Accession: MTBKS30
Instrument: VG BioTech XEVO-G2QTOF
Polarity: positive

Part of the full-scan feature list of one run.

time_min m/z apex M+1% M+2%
6.78 97.028 2.9e2 - -
6.78 1043.493 2.9e2 - -
6.78 133.101 2.5e2 - -
6.80 502.282 7.0e2 - -
6.80 1027.457 6.3e2 - -
6.80 109.099 2.9e2 - -
6.80 530.296 2.7e2 - -
6.80 567.224 2.5e2 - -
6.82 436.257 6.9e2 - -
6.82 311.196 4.3e2 - -
6.82 225.126 3.1e2 - -
6.82 407.300 2.7e2 - -
6.82 511.247 2.5e2 - -
6.82 523.214 1.9e2 - -
6.84 527.236 8.2e2 - -
6.84 998.507 2.2e2 - -
6.84 224.159 2.0e2 - -
6.89 263.141 8.9e2 17 -
6.89 996.512 6.0e2 - -
6.89 534.332 5.8e2 - -
6.89 991.536 5.0e2 - -
6.89 125.060 4.2e2 - -
6.89 921.493 2.4e2 - -
6.89 959.546 2.3e2 - -
6.89 197.093 1.7e2 - -
6.89 147.933 1.3e2 - -
6.92 1244.616 8.0e2 114 -
6.92 472.268 7.1e2 - -
6.92 107.085 3.7e2 - -
6.92 211.109 3.4e2 - -
6.92 293.185 3.0e2 - -
6.92 239.143 2.8e2 - -
6.92 1015.505 2.2e2 - -
6.92 602.324 2.1e2 - -
6.94 283.607 8.8e2 - -
6.94 505.293 6.6e2 - -
6.94 530.315 6.0e2 30 -
6.94 990.549 5.9e2 - -
6.94 304.117 5.7e2 23 -
6.94 741.386 5.1e2 - -
6.94 284.604 4.9e2 - -
6.94 497.217 2.6e2 - -
6.94 565.203 2.4e2 - -
6.94 531.307 2.4e2 - -
6.94 633.340 1.5e2 - -
6.97 675.267 7.9e2 - -
6.97 284.107 5.7e2 - -
6.97 466.230 5.5e2 - -
6.97 676.281 3.2e2 - -
6.97 266.627 2.9e2 - -
6.97 750.393 1.8e2 - -
6.97 529.225 1.4e2 - -
7.01 958.549 6.8e2 - -
7.01 454.267 6.1e2 - -
7.01 417.244 5.5e2 - -
7.01 979.504 2.8e2 - -
7.01 997.504 2.2e2 - -
7.03 995.502 1.0e3 - -
7.03 493.247 1.4e2 - -
7.05 509.232 8.2e2 - -
7.05 489.284 1.8e2 - -
7.05 143.039 1.6e2 - -
7.08 128.950 1.4e2 - -
7.09 449.238 3.0e2 - -
7.10 221.188 2.3e2 - -
7.10 405.282 1.8e2 - -
7.10 509.253 1.8e2 - -
7.10 543.226 1.3e2 - -
7.13 487.279 8.6e2 - -
7.13 972.551 8.2e2 - -
7.13 487.258 8.0e2 - -
7.13 449.227 4.7e2 - -
7.13 467.241 4.7e2 - -
7.13 504.308 4.1e2 - -
7.13 502.276 3.1e2 - -
7.13 221.192 3.0e2 - -
7.13 139.986 2.9e2 - -
7.13 990.547 2.3e2 - -
7.13 90.505 2.1e2 - -
7.13 505.300 1.9e2 - -
7.13 972.504 1.6e2 - -
7.13 312.209 1.3e2 - -
7.14 203.179 1.0e3 - -
7.14 455.279 3.1e2 - -
7.14 993.495 2.5e2 - -
7.15 523.208 3.6e2 32 -
7.15 311.197 2.9e2 - -
7.15 971.545 2.5e2 - -
7.15 327.195 2.2e2 - -
7.15 147.113 1.6e2 - -
7.15 269.184 1.6e2 - -
7.16 305.122 2.4e2 - -
7.16 111.522 2.0e2 - -
7.16 199.171 1.9e2 - -
7.17 975.546 5.9e2 - -
7.17 419.254 5.6e2 - -
7.17 488.306 4.2e2 - -
7.17 976.561 3.9e2 - -
7.18 534.341 5.5e2 - -
7.18 158.961 4.9e2 - -
7.18 978.561 4.6e2 - -
7.18 488.291 4.6e2 - -
7.18 399.236 2.0e2 - -
7.18 995.466 2.0e2 - -
7.18 224.165 1.9e2 - -
7.18 520.328 1.3e2 - -
7.18 188.960 1.3e2 - -
7.20 957.552 3.1e2 - -
7.20 169.976 1.7e2 - -
7.20 156.991 1.4e2 - -
7.20 996.497 1.3e2 - -
7.22 254.087 7.1e2 - -
7.22 977.490 5.3e2 - -
7.22 263.144 4.8e2 - -
7.22 483.238 2.3e2 - -
7.22 90.507 1.6e2 - -
7.26 512.301 6.4e2 - -
7.26 972.520 2.6e2 - -
7.26 449.238 2.4e2 - -
7.26 287.143 1.6e2 - -
7.28 993.466 2.3e2 - -
7.28 606.343 2.2e2 - -
7.28 438.278 1.4e2 - -
7.30 471.279 4.3e2 - -
7.30 500.298 3.9e2 41 -
7.30 504.287 1.8e2 - -
7.31 158.966 2.0e2 - -
7.31 311.205 1.4e2 - -
7.33 224.161 1.7e2 - -
7.33 973.572 1.6e2 - -
7.34 158.001 5.0e2 - -
7.34 470.269 3.3e2 - -
7.36 111.519 2.6e2 - -
7.36 301.181 1.8e2 - -
7.36 113.015 1.5e2 - -
7.36 102.012 1.4e2 - -
7.40 143.070 8.5e2 - -
7.40 267.635 2.7e2 - -
7.40 961.530 2.4e2 - -
7.40 286.116 1.7e2 - -
7.40 996.494 1.6e2 - -
7.40 135.081 1.3e2 - -
7.42 534.345 1.0e3 - -
7.42 263.140 5.0e2 - -
7.42 171.081 4.9e2 - -
7.42 509.235 4.1e2 - -
7.42 171.101 3.2e2 - -
7.42 973.539 1.7e2 - -
7.42 235.202 1.7e2 - -
7.45 503.272 3.4e2 - -
7.45 520.329 1.6e2 - -
7.45 526.225 1.6e2 - -
7.45 283.611 1.5e2 - -
7.46 516.325 3.5e2 - -
7.46 110.019 2.4e2 - -
7.46 535.233 2.0e2 - -
7.46 153.126 1.7e2 - -
7.47 130.007 2.8e2 - -
7.48 525.224 3.1e2 - -
7.48 519.228 2.5e2 - -
7.49 203.178 5.1e2 - -
7.49 325.236 3.9e2 - -
7.49 537.251 3.0e2 - -
7.49 90.505 2.6e2 - -
7.49 217.159 2.5e2 - -
7.49 130.050 2.3e2 - -
7.49 158.957 2.2e2 - -
7.49 148.059 1.9e2 - -
7.52 165.127 3.2e2 - -
7.52 516.334 3.1e2 - -
7.52 184.987 2.9e2 - -
7.52 387.179 2.3e2 - -
7.52 489.304 2.0e2 - -
7.52 182.986 1.6e2 - -
7.52 235.172 2.1e2 - -
7.53 417.249 2.7e2 - -
7.53 224.166 2.5e2 - -
7.53 487.277 2.0e2 - -
7.53 507.221 1.9e2 - -
7.53 423.293 1.7e2 - -
7.54 504.291 2.6e2 - -
7.55 488.299 9.8e2 - -
7.55 454.270 5.5e2 - -
7.55 472.289 2.0e2 - -
7.55 141.984 1.6e2 - -
7.56 267.174 8.3e2 - -
7.56 153.127 2.5e2 - -
7.56 224.161 2.1e2 - -
7.56 431.311 1.7e2 - -
7.56 306.121 1.6e2 - -
7.57 327.126 4.6e2 - -
7.57 467.247 3.0e2 - -
7.57 486.287 2.4e2 - -
7.57 139.988 2.4e2 - -
7.57 486.258 2.4e2 - -
7.57 163.038 2.1e2 - -
7.57 147.930 1.7e2 - -
7.57 554.238 1.6e2 - -
7.57 480.269 1.5e2 - -
7.57 170.088 1.3e2 - -
